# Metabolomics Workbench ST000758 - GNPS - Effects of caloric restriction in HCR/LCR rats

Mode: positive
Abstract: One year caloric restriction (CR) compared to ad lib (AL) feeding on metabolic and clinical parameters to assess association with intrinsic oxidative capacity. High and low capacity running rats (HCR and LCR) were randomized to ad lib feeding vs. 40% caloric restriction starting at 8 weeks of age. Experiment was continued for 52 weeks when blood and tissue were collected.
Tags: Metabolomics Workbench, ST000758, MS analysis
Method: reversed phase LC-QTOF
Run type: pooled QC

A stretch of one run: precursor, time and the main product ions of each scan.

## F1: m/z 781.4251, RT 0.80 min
质荷比 & 相对强度 \\
437.1935 & 100 \\
781.4296 & 13 \\
367.2223 & 11 \\

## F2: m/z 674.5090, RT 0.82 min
质荷比 & 相对强度 \\
674.5068 & 100 \\
657.4797 & 20 \\
614.1805 & 14 \\
415.2105 & 7 \\
459.2789 & 4 \\
175.1284 & 4 \\
552.1402 & 4 \\
233.1727 & 4 \\
437.1927 & 3 \\
291.2104 & 3 \\
349.2660 & 3 \\
415.2495 & 3 \\
283.1831 & 2 \\
59.0503 & 2 \\

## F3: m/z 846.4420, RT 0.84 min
质荷比 & 相对强度 \\
415.2119 & 100 \\
432.2385 & 31 \\
846.4421 & 13 \\
119.0857 & 9 \\
281.1390 & 6 \\

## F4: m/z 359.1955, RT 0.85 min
质荷比 & 相对强度 \\
359.1959 & 100 \\
341.1790 & 88 \\
342.0926 & 21 \\
256.9708 & 7 \\
257.9700 & 5 \\
143.0295 & 4 \\

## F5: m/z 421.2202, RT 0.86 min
质荷比 & 相对强度 \\
421.2189 & 100 \\
287.1462 & 23 \\
153.0737 & 12 \\
343.1885 & 4 \\
275.0128 & 2 \\
341.1735 & 2 \\
256.9970 & 2 \\
361.1920 & 1 \\
300.9838 & 1 \\
361.2033 & 1 \\
256.9684 & 1 \\
141.0893 & 1 \\
135.0615 & 1 \\

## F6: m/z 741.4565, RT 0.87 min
质荷比 & 相对强度 \\
421.2189 & 100 \\
741.4553 & 25 \\
327.2472 & 10 \\

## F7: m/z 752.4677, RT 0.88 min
质荷比 & 相对强度 \\
415.2106 & 100 \\
432.2362 & 29 \\
119.0846 & 11 \\
281.1373 & 5 \\
303.2310 & 4 \\

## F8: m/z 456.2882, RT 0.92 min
质荷比 & 相对强度 \\
456.2885 & 100 \\
88.1132 & 45 \\
421.2363 & 6 \\
439.3412 & 4 \\
59.0614 & 3 \\
439.2847 & 3 \\
342.1907 & 2 \\
149.0219 & 2 \\
438.1571 & 2 \\
396.2288 & 2 \\

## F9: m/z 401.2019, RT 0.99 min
质荷比 & 相对强度 \\
401.1986 & 100 \\
59.0626 & 31 \\
296.9584 & 11 \\
345.1324 & 8 \\
289.0725 & 6 \\
340.9744 & 5 \\
159.1176 & 3 \\
133.0658 & 3 \\
120.0903 & 3 \\
356.8745 & 3 \\
344.1443 & 3 \\
89.1168 & 2 \\
265.2096 & 2 \\
119.0880 & 2 \\

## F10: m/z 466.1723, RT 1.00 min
质荷比 & 相对强度 \\
393.0874 & 100 \\
449.1503 & 76 \\
466.1744 & 41 \\
337.0218 & 37 \\
447.7228 & 8 \\
406.2239 & 5 \\

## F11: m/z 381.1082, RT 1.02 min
质荷比 & 相对强度 \\
381.1113 & 100 \\
172.9475 & 55 \\
260.9588 & 45 \\
214.9507 & 31 \\
233.0089 & 23 \\
214.9936 & 18 \\
278.9718 & 16 \\
200.9663 & 13 \\
301.0292 & 9 \\
195.1270 & 7 \\
295.0003 & 7 \\
154.9346 & 7 \\
260.9162 & 6 \\
258.9866 & 6 \\

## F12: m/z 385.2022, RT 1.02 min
质荷比 & 相对强度 \\
133.0648 & 100 \\
251.1326 & 66 \\
385.2049 & 37 \\
368.2899 & 18 \\
280.9835 & 17 \\
367.3258 & 10 \\
324.9553 & 10 \\
176.9308 & 5 \\
367.2319 & 5 \\
106.0463 & 4 \\
105.0704 & 4 \\

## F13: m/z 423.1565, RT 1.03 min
质荷比 & 相对强度 \\
423.1578 & 100 \\
406.1651 & 30 \\
350.1084 & 12 \\
232.9994 & 11 \\
362.9911 & 5 \\
149.0295 & 4 \\
198.9556 & 3 \\
363.2104 & 3 \\
214.9860 & 2 \\
405.2185 & 2 \\
350.0853 & 1 \\

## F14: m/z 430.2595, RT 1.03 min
质荷比 & 相对强度 \\
88.1126 & 100 \\
430.2556 & 59 \\
256.9607 & 17 \\
251.1295 & 14 \\
133.0684 & 12 \\
279.1208 & 7 \\
413.1868 & 6 \\
370.2116 & 6 \\
173.1004 & 5 \\

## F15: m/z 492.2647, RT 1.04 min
质荷比 & 相对强度 \\
475.2982 & 100 \\
419.2349 & 56 \\
251.0482 & 56 \\
307.1041 & 46 \\
363.1649 & 40 \\
363.1839 & 26 \\
492.2594 & 25 \\
475.6568 & 6 \\

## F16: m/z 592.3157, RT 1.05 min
质荷比 & 相对强度 \\
592.3211 & 100 \\
88.1121 & 21 \\
512.4179 & 9 \\
486.1846 & 7 \\
444.1875 & 6 \\
349.1564 & 4 \\
292.2240 & 4 \\
288.9616 & 4 \\
365.1388 & 3 \\
489.8840 & 2 \\

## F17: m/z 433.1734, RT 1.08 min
质荷比 & 相对强度 \\
416.2152 & 100 \\
119.0851 & 44 \\
120.0890 & 25 \\
282.1399 & 13 \\
136.0846 & 12 \\
135.0795 & 12 \\
281.1351 & 7 \\
133.0677 & 6 \\
256.9615 & 5 \\

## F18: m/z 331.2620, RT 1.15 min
质荷比 & 相对强度 \\
314.1444 & 100 \\
91.0556 & 74 \\
149.0253 & 55 \\
150.0283 & 41 \\
92.0601 & 34 \\
206.0830 & 23 \\
295.2232 & 20 \\
205.0837 & 14 \\
313.2341 & 13 \\
240.0802 & 13 \\
119.0924 & 10 \\
81.0761 & 8 \\
79.0594 & 8 \\

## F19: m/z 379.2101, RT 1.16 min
质荷比 & 相对强度 \\
214.9547 & 100 \\
258.9648 & 33 \\
256.9628 & 21 \\
232.9678 & 19 \\
149.0231 & 14 \\
172.9453 & 11 \\
274.9768 & 10 \\
319.0142 & 9 \\
258.9436 & 8 \\
275.0144 & 8 \\
256.9919 & 7 \\
154.9332 & 6 \\
257.9664 & 6 \\
319.1556 & 6 \\

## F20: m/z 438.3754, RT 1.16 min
质荷比 & 相对强度 \\
239.1483 & 100 \\
438.3773 & 96 \\
421.3531 & 38 \\
133.0859 & 31 \\
256.9641 & 22 \\
257.9662 & 19 \\
89.0574 & 17 \\
403.2505 & 14 \\
177.1103 & 9 \\
195.1241 & 8 \\
88.1153 & 7 \\
378.0702 & 7 \\
274.9861 & 6 \\
151.0940 & 5 \\

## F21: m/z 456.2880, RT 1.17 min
质荷比 & 相对强度 \\
456.2833 & 100 \\
88.1127 & 27 \\
439.2701 & 16 \\
149.0279 & 6 \\
59.0626 & 4 \\
60.0661 & 3 \\
59.0711 & 2 \\

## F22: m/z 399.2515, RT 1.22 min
质荷比 & 相对强度 \\
399.2473 & 100 \\
338.9673 & 39 \\
299.1626 & 33 \\
256.9671 & 17 \\
199.0736 & 15 \\
264.1340 & 11 \\
119.0862 & 9 \\
208.1041 & 7 \\
135.0770 & 6 \\
120.0890 & 6 \\
143.0112 & 5 \\
356.9738 & 5 \\
101.0961 & 5 \\
274.9768 & 5 \\

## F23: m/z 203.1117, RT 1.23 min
质荷比 & 相对强度 \\
101.0098 & 100 \\
143.0557 & 65 \\
82.9990 & 61 \\
143.0195 & 44 \\
161.0656 & 39 \\
161.0316 & 25 \\
101.9494 & 20 \\
119.0184 & 19 \\
145.0436 & 14 \\
203.1096 & 12 \\
168.1037 & 11 \\
59.0666 & 9 \\
173.1057 & 8 \\
102.0121 & 6 \\

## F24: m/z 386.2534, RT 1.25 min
质荷比 & 相对强度 \\
281.1749 & 100 \\
386.2531 & 82 \\
323.2247 & 49 \\
165.0907 & 47 \\
219.1497 & 30 \\
369.2029 & 29 \\
225.1109 & 28 \\
369.1377 & 24 \\
209.1493 & 21 \\
351.2130 & 20 \\
351.2212 & 20 \\
309.1714 & 13 \\
207.0992 & 12 \\
313.1152 & 12 \\

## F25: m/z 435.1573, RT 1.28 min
质荷比 & 相对强度 \\
435.1584 & 100 \\
374.9289 & 13 \\
314.9260 & 8 \\

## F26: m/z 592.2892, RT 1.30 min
质荷比 & 相对强度 \\
592.2950 & 100 \\
533.2675 & 20 \\
532.2708 & 19 \\
476.2500 & 10 \\
533.2441 & 7 \\
104.1058 & 6 \\
473.1977 & 5 \\
575.2422 & 5 \\
105.1102 & 3 \\
417.1815 & 3 \\
311.1940 & 3 \\
575.0942 & 2 \\
512.3960 & 2 \\

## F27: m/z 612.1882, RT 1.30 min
质荷比 & 相对强度 \\
595.1594 & 100 \\
612.1898 & 50 \\
335.1841 & 20 \\
279.1171 & 19 \\
539.1129 & 15 \\
539.0948 & 10 \\
223.0510 & 6 \\
271.2032 & 6 \\
355.0770 & 5 \\
335.1696 & 5 \\

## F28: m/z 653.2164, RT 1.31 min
质荷比 & 相对强度 \\
653.2125 & 100 \\
597.2303 & 29 \\
59.0629 & 4 \\

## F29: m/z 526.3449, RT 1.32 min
质荷比 & 相对强度 \\
526.3461 & 100 \\
467.2742 & 22 \\
337.2747 & 11 \\
385.2737 & 7 \\
327.2052 & 7 \\
509.4050 & 5 \\
104.1090 & 5 \\
343.2861 & 4 \\
287.2511 & 2 \\
508.2746 & 1 \\
354.2806 & 1 \\
346.1143 & 1 \\

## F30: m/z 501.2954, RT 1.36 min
质荷比 & 相对强度 \\
501.2899 & 100 \\
59.0627 & 39 \\
59.0717 & 6 \\

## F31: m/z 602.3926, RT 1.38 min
质荷比 & 相对强度 \\
544.3381 & 100 \\
184.0733 & 10 \\
602.3918 & 9 \\
526.3256 & 7 \\

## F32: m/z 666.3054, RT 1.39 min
质荷比 & 相对强度 \\
666.3118 & 100 \\
184.0737 & 66 \\
606.2869 & 18 \\
520.3469 & 14 \\
526.3576 & 12 \\
503.1986 & 7 \\
104.1061 & 5 \\
550.3444 & 3 \\

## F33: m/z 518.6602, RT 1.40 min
质荷比 & 相对强度 \\
459.2368 & 100 \\
88.1106 & 44 \\
184.0732 & 32 \\

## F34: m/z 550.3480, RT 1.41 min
质荷比 & 相对强度 \\
550.3463 & 100 \\
491.2739 & 46 \\
533.2512 & 11 \\
104.1086 & 5 \\
447.2436 & 5 \\
184.0706 & 4 \\
393.0945 & 3 \\
367.2755 & 2 \\
119.0856 & 2 \\

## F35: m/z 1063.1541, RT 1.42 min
质荷比 & 相对强度 \\
1063.1654 & 100 \\
542.3236 & 13 \\
520.3463 & 13 \\
543.3288 & 12 \\
544.3541 & 5 \\
483.2454 & 3 \\
104.1081 & 3 \\
484.2482 & 3 \\
544.3317 & 2 \\
502.3348 & 2 \\
1042.0903 & 1 \\
483.2645 & 1 \\
1039.6566 & 1 \\

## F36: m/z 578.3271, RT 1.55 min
质荷比 & 相对强度 \\
518.3197 & 100 \\
578.3279 & 89 \\
459.2453 & 24 \\
520.3378 & 21 \\
462.2806 & 8 \\
561.2725 & 7 \\
313.2718 & 6 \\
104.1072 & 4 \\

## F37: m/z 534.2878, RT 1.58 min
质荷比 & 相对强度 \\
534.2931 & 100 \\
475.2218 & 20 \\
162.9534 & 8 \\
517.2075 & 5 \\
478.2616 & 5 \\
475.2003 & 4 \\
496.2763 & 4 \\
291.1592 & 3 \\
104.1075 & 3 \\
184.0728 & 3 \\
256.9632 & 2 \\
489.2116 & 2 \\
419.1861 & 2 \\
454.3600 & 1 \\

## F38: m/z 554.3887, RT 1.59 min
质荷比 & 相对强度 \\
496.3394 & 100 \\
184.0736 & 25 \\
554.3912 & 13 \\
478.3331 & 5 \\

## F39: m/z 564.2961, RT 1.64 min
质荷比 & 相对强度 \\
534.2891 & 100 \\
547.2687 & 71 \\
515.3143 & 47 \\
482.7354 & 40 \\
431.1875 & 22 \\
104.1073 & 17 \\
506.3680 & 15 \\
547.2296 & 13 \\
496.3394 & 13 \\
119.0866 & 12 \\
184.0744 & 11 \\
279.1247 & 10 \\
133.0638 & 8 \\
502.3439 & 6 \\

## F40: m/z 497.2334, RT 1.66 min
质荷比 & 相对强度 \\
184.0734 & 100 \\
479.3332 & 51 \\
185.0763 & 32 \\
104.1076 & 26 \\
314.2763 & 8 \\
105.1107 & 7 \\
124.9995 & 7 \\
86.0976 & 5 \\

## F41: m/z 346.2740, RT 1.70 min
质荷比 & 相对强度 \\
346.2726 & 100 \\
286.2158 & 25 \\
174.9929 & 17 \\
329.0784 & 14 \\
329.0128 & 13 \\
329.2538 & 13 \\
328.2686 & 9 \\
311.2523 & 9 \\
311.2428 & 5 \\
252.9934 & 5 \\
253.0091 & 5 \\
131.0851 & 4 \\
98.9846 & 4 \\
149.0972 & 4 \\

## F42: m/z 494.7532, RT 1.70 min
质荷比 & 相对强度 \\
184.0701 & 100 \\
104.1087 & 38 \\

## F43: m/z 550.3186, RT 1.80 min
质荷比 & 相对强度 \\
533.2885 & 100 \\
550.3151 & 52 \\
119.0857 & 36 \\
237.1623 & 18 \\
309.1317 & 11 \\
133.0645 & 8 \\
279.1199 & 6 \\
297.1319 & 5 \\
413.1926 & 5 \\
235.1498 & 5 \\

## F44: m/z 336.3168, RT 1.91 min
质荷比 & 相对强度 \\
151.0967 & 100 \\
336.3159 & 29 \\
89.0604 & 21 \\
319.2805 & 16 \\
319.2959 & 16 \\
133.0848 & 14 \\
107.0719 & 5 \\
319.2224 & 4 \\

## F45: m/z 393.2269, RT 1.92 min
质荷比 & 相对强度 \\
149.0234 & 100 \\
393.2224 & 39 \\
334.1716 & 32 \\
150.0278 & 27 \\
279.1548 & 11 \\
273.0388 & 11 \\
151.0305 & 8 \\
121.0278 & 5 \\
333.2370 & 4 \\

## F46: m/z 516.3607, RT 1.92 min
质荷比 & 相对强度 \\
516.3609 & 100 \\
457.2868 & 23 \\
499.3090 & 14 \\
327.2831 & 7 \\
327.2918 & 6 \\
203.1753 & 5 \\
104.1062 & 2 \\
457.3094 & 2 \\

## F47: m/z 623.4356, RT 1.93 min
质荷比 & 相对强度 \\
343.1932 & 100 \\
184.0727 & 10 \\
522.3578 & 7 \\
563.2757 & 6 \\

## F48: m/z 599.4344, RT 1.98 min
质荷比 & 相对强度 \\
319.1953 & 100 \\
599.4351 & 60 \\
337.2025 & 25 \\
435.1733 & 12 \\
453.1826 & 6 \\
526.2933 & 5 \\
479.1599 & 5 \\

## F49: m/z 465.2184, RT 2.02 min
质荷比 & 相对强度 \\
235.1498 & 100 \\
465.2196 & 62 \\
331.1421 & 54 \\
220.1264 & 37 \\
434.2410 & 33 \\
433.7499 & 33 \\
237.1633 & 29 \\
281.1071 & 29 \\
405.3198 & 21 \\
345.0154 & 19 \\
331.1577 & 19 \\
257.0450 & 18 \\
405.0727 & 16 \\
345.2075 & 15 \\

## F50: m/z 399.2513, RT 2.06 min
质荷比 & 相对强度 \\
399.2494 & 100 \\
299.1614 & 30 \\
338.9702 & 21 \\
199.0718 & 16 \\
256.9607 & 10 \\
336.3294 & 8 \\
296.2886 & 6 \\
381.3207 & 6 \\
356.9796 & 4 \\
101.0975 & 4 \\
274.9740 & 4 \\
143.0089 & 3 \\
338.9962 & 2 \\
214.9550 & 2 \\

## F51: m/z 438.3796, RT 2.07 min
质荷比 & 相对强度 \\
266.2856 & 100 \\
239.1481 & 99 \\
438.3787 & 75 \\
284.2922 & 45 \\
420.2818 & 44 \\
421.3519 & 43 \\
133.0859 & 28 \\
256.9624 & 11 \\
89.0615 & 10 \\
257.9692 & 8 \\
364.2541 & 8 \\
195.1257 & 7 \\
395.2585 & 7 \\
149.0237 & 7 \\

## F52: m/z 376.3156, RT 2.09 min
质荷比 & 相对强度 \\
376.3201 & 100 \\
256.9663 & 29 \\
295.2184 & 17 \\
274.9688 & 9 \\
88.1161 & 6 \\
214.9519 & 6 \\
359.2487 & 5 \\
74.1010 & 3 \\
123.0813 & 3 \\
257.9656 & 2 \\

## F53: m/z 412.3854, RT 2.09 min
质荷比 & 相对强度 \\
412.3854 & 100 \\
395.2366 & 81 \\
88.1136 & 33 \\
325.2826 & 24 \\
59.0635 & 16 \\
150.0236 & 11 \\
149.0192 & 11 \\
100.1103 & 5 \\

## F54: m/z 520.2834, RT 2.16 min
质荷比 & 相对强度 \\
503.2544 & 100 \\
447.1922 & 39 \\
313.1194 & 24 \\
520.2780 & 20 \\
433.1573 & 12 \\
184.0726 & 11 \\
171.1154 & 4 \\

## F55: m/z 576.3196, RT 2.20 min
质荷比 & 相对强度 \\
576.3240 & 100 \\
88.1132 & 27 \\
531.2717 & 14 \\
119.0862 & 5 \\
263.1294 & 3 \\
397.2030 & 2 \\
411.1828 & 1 \\
133.0645 & 1 \\
433.1480 & 1 \\

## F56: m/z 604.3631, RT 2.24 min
质荷比 & 相对强度 \\
604.3571 & 100 \\
587.3869 & 27 \\
531.2876 & 14 \\
74.0995 & 8 \\
445.7831 & 8 \\
397.2025 & 4 \\
116.1458 & 3 \\

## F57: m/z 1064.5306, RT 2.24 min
质荷比 & 相对强度 \\
576.3235 & 100 \\
524.3708 & 21 \\
1004.5950 & 19 \\
586.2894 & 10 \\
88.1115 & 5 \\
533.3358 & 5 \\
104.1064 & 5 \\

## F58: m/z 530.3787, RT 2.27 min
质荷比 & 相对强度 \\
530.3772 & 100 \\
471.3051 & 30 \\
341.3050 & 16 \\
347.3134 & 5 \\
342.3118 & 1 \\

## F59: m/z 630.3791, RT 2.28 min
质荷比 & 相对强度 \\
630.3793 & 100 \\
531.2689 & 33 \\
119.0863 & 7 \\
100.1137 & 6 \\
397.2034 & 6 \\
543.3435 & 4 \\
357.0756 & 4 \\
307.1228 & 3 \\
416.2608 & 1 \\

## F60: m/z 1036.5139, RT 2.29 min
质荷比 & 相对强度 \\
531.2774 & 100 \\
548.2969 & 48 \\
1036.4984 & 38 \\
119.0851 & 7 \\
548.3344 & 5 \\
397.1972 & 5 \\

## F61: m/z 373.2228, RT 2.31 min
质荷比 & 相对强度 \\
295.1931 & 100 \\
373.2224 & 44 \\
313.2064 & 31 \\
355.2112 & 17 \\
356.1098 & 8 \\
245.2403 & 5 \\
129.0567 & 5 \\
81.0698 & 4 \\

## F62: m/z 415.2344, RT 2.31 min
质荷比 & 相对强度 \\
295.1952 & 100 \\
313.2049 & 43 \\
355.2175 & 29 \\
373.2241 & 10 \\
331.2211 & 5 \\

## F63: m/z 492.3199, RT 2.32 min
质荷比 & 相对强度 \\
475.2962 & 100 \\
363.1725 & 94 \\
419.2317 & 59 \\
492.3192 & 40 \\
307.1121 & 32 \\
251.0453 & 21 \\

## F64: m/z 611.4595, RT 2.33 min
质荷比 & 相对强度 \\
524.3693 & 100 \\
551.4360 & 84 \\
295.1944 & 79 \\
313.2030 & 62 \\
184.0733 & 17 \\
355.2221 & 14 \\
611.4675 & 12 \\
551.4716 & 9 \\
429.1562 & 7 \\
411.1732 & 7 \\
453.1911 & 5 \\
411.2014 & 5 \\
387.1326 & 5 \\

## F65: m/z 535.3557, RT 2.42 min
质荷比 & 相对强度 \\
524.3699 & 100 \\
535.3602 & 83 \\
506.3644 & 43 \\
487.2770 & 40 \\
184.0726 & 16 \\
104.1087 & 15 \\
341.3065 & 9 \\
146.9799 & 5 \\
414.9474 & 5 \\
508.3105 & 4 \\
490.3053 & 4 \\

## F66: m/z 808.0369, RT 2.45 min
质荷比 & 相对强度 \\
546.3502 & 100 \\
808.0308 & 56 \\
487.2778 & 23 \\
562.3190 & 6 \\
104.1065 & 4 \\

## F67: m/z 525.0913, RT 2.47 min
质荷比 & 相对强度 \\
184.0737 & 100 \\
507.3642 & 39 \\
104.1080 & 25 \\
185.0766 & 23 \\
506.3596 & 9 \\
125.0006 & 7 \\
105.1111 & 5 \\
86.0978 & 5 \\
342.3100 & 5 \\

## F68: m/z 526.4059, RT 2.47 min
质荷比 & 相对强度 \\
184.0737 & 100 \\
508.3655 & 71 \\
185.0765 & 46 \\
186.0777 & 33 \\
104.1076 & 27 \\
105.1111 & 12 \\
124.9994 & 6 \\
343.3112 & 6 \\
86.0981 & 5 \\
524.6848 & 4 \\

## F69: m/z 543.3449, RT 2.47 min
质荷比 & 相对强度 \\
543.3447 & 100 \\
506.3612 & 12 \\
104.1074 & 11 \\
513.8065 & 5 \\
341.3080 & 3 \\
459.2158 & 3 \\
506.2878 & 2 \\
447.2195 & 2 \\
504.8006 & 1 \\
477.2314 & 1 \\
323.2237 & 1 \\
162.9466 & 1 \\
240.0981 & 1 \\
86.0976 & 1 \\

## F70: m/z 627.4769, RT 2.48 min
质荷比 & 相对强度 \\
627.4705 & 100 \\
525.3679 & 25 \\
104.1088 & 12 \\
524.3630 & 10 \\
526.3815 & 10 \\
526.3662 & 8 \\
184.0718 & 5 \\
507.2780 & 3 \\
487.2780 & 3 \\
565.3257 & 2 \\
586.3141 & 1 \\
126.0918 & 1 \\

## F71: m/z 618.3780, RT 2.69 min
质荷比 & 相对强度 \\
618.3779 & 100 \\
88.1126 & 42 \\
531.2756 & 14 \\

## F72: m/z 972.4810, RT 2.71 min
质荷比 & 相对强度 \\
637.3053 & 100 \\
654.3315 & 26 \\
972.4819 & 18 \\
581.2424 & 15 \\

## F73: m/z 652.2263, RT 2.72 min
质荷比 & 相对强度 \\
635.2878 & 100 \\
184.0743 & 29 \\
643.2917 & 13 \\
635.3339 & 12 \\
637.2894 & 10 \\
185.0805 & 4 \\

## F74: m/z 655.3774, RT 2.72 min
质荷比 & 相对强度 \\
638.3068 & 100 \\
582.2457 & 41 \\
526.1832 & 11 \\
581.2432 & 11 \\
637.3049 & 5 \\
525.1808 & 5 \\

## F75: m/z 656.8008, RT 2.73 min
质荷比 & 相对强度 \\
639.3110 & 100 \\
583.2486 & 43 \\
582.2449 & 12 \\
527.1857 & 9 \\
526.1830 & 5 \\
637.3068 & 4 \\

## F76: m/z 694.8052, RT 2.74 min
质荷比 & 相对强度 \\
579.5349 & 100 \\
637.3051 & 41 \\
686.2914 & 21 \\
581.2427 & 17 \\
59.0654 & 12 \\
614.4798 & 7 \\
665.2747 & 6 \\
656.2669 & 4 \\

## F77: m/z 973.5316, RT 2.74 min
质荷比 & 相对强度 \\
637.3051 & 100 \\
638.3091 & 75 \\
581.2378 & 22 \\
639.3098 & 20 \\
654.3301 & 20 \\
655.3333 & 18 \\
582.2490 & 12 \\
656.3372 & 5 \\

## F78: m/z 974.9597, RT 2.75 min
质荷比 & 相对强度 \\
637.3052 & 100 \\
659.2885 & 70 \\
974.9606 & 61 \\
638.3083 & 47 \\
639.3105 & 27 \\
581.2453 & 23 \\
654.3285 & 16 \\
655.3280 & 15 \\
582.2424 & 12 \\
640.3129 & 10 \\
583.2437 & 9 \\
656.3446 & 5 \\
642.3309 & 4 \\
641.2941 & 4 \\

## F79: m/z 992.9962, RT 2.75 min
质荷比 & 相对强度 \\
637.3018 & 100 \\
695.3528 & 33 \\
695.3897 & 23 \\
654.3444 & 15 \\
637.3400 & 14 \\
356.2458 & 14 \\
356.3124 & 14 \\
581.2384 & 14 \\
354.3325 & 11 \\
724.3898 & 10 \\
659.2800 & 10 \\
59.0616 & 7 \\
654.3120 & 5 \\

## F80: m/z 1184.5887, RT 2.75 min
质荷比 & 相对强度 \\
531.2723 & 100 \\
1184.5997 & 45 \\
637.2958 & 13 \\
548.3020 & 7 \\
397.1971 & 6 \\
654.3300 & 4 \\

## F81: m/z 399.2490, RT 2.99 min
质荷比 & 相对强度 \\
399.2486 & 100 \\
299.1627 & 32 \\
338.9677 & 29 \\
199.0720 & 17 \\
381.3125 & 12 \\
256.9649 & 11 \\
356.9790 & 7 \\
296.2937 & 5 \\
98.9791 & 5 \\
274.9747 & 4 \\
234.9905 & 3 \\
214.9506 & 2 \\
210.9501 & 2 \\
216.9836 & 2 \\

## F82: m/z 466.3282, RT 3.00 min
质荷比 & 相对强度 \\
466.3297 & 100 \\
294.3146 & 24 \\
312.3276 & 19 \\
448.3309 & 8 \\
88.1129 & 6 \\
392.2934 & 4 \\
448.3156 & 4 \\
431.3128 & 3 \\
239.1500 & 3 \\
449.3268 & 2 \\
393.0867 & 2 \\
258.0559 & 2 \\
133.0849 & 2 \\
155.0106 & 2 \\

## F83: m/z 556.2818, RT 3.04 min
质荷比 & 相对强度 \\
539.2560 & 100 \\
373.0995 & 28 \\
159.0798 & 18 \\
371.0985 & 18 \\
357.0675 & 17 \\
556.2864 & 10 \\
539.1469 & 9 \\
355.0693 & 8 \\
483.1924 & 8 \\
283.0477 & 7 \\
175.0180 & 7 \\
299.0758 & 6 \\
281.0504 & 6 \\
225.0683 & 6 \\

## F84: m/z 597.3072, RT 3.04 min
质荷比 & 相对强度 \\
597.3113 & 100 \\
537.2814 & 80 \\
455.1409 & 35 \\
403.2155 & 33 \\
372.9516 & 17 \\
476.9501 & 11 \\
555.2761 & 7 \\
432.9134 & 6 \\
414.9355 & 6 \\
414.9556 & 6 \\
59.0632 & 6 \\
434.9493 & 4 \\

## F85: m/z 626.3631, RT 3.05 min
质荷比 & 相对强度 \\
626.3560 & 100 \\
88.1142 & 15 \\

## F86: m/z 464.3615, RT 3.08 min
质荷比 & 相对强度 \\
429.3223 & 100 \\
411.3067 & 76 \\
464.3578 & 21 \\
267.2686 & 19 \\
431.0858 & 17 \\
429.2577 & 9 \\
406.2602 & 8 \\
285.2820 & 7 \\
145.0474 & 5 \\
123.1222 & 5 \\
393.2882 & 4 \\
97.0338 & 4 \\

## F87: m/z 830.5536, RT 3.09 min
质荷比 & 相对强度 \\
830.5516 & 100 \\
812.5392 & 24 \\
184.0735 & 11 \\
531.2719 & 5 \\
794.5193 & 5 \\
712.4475 & 1 \\

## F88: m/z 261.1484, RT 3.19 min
质荷比 & 相对强度 \\
98.9756 & 100 \\
201.0648 & 45 \\
99.9787 & 31 \\
158.9942 & 31 \\
159.0328 & 31 \\
140.0020 & 23 \\
160.0316 & 18 \\
159.9992 & 15 \\
141.0080 & 14 \\
220.0597 & 14 \\
177.0063 & 9 \\
159.1161 & 6 \\

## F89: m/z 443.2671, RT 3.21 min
质荷比 & 相对强度 \\
323.2258 & 100 \\
341.2371 & 38 \\
383.2476 & 25 \\
443.2671 & 18 \\
309.2094 & 12 \\
401.2593 & 8 \\
327.2206 & 4 \\

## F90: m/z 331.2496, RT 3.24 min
质荷比 & 相对强度 \\
295.2275 & 100 \\
149.0239 & 52 \\
91.0568 & 46 \\
95.0855 & 35 \\
92.0578 & 34 \\
313.2296 & 34 \\
150.0261 & 33 \\
314.1603 & 30 \\
296.2311 & 24 \\
278.2179 & 21 \\
206.0905 & 20 \\
55.0563 & 17 \\
277.2121 & 17 \\
211.1331 & 15 \\

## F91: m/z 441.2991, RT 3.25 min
质荷比 & 相对强度 \\
441.2987 & 100 \\
323.2284 & 93 \\
137.0950 & 23 \\
177.1286 & 23 \\
341.2479 & 15 \\
383.3024 & 11 \\
381.2685 & 11 \\
149.1341 & 9 \\
341.2294 & 8 \\
383.2540 & 7 \\
381.1873 & 7 \\
364.2001 & 7 \\
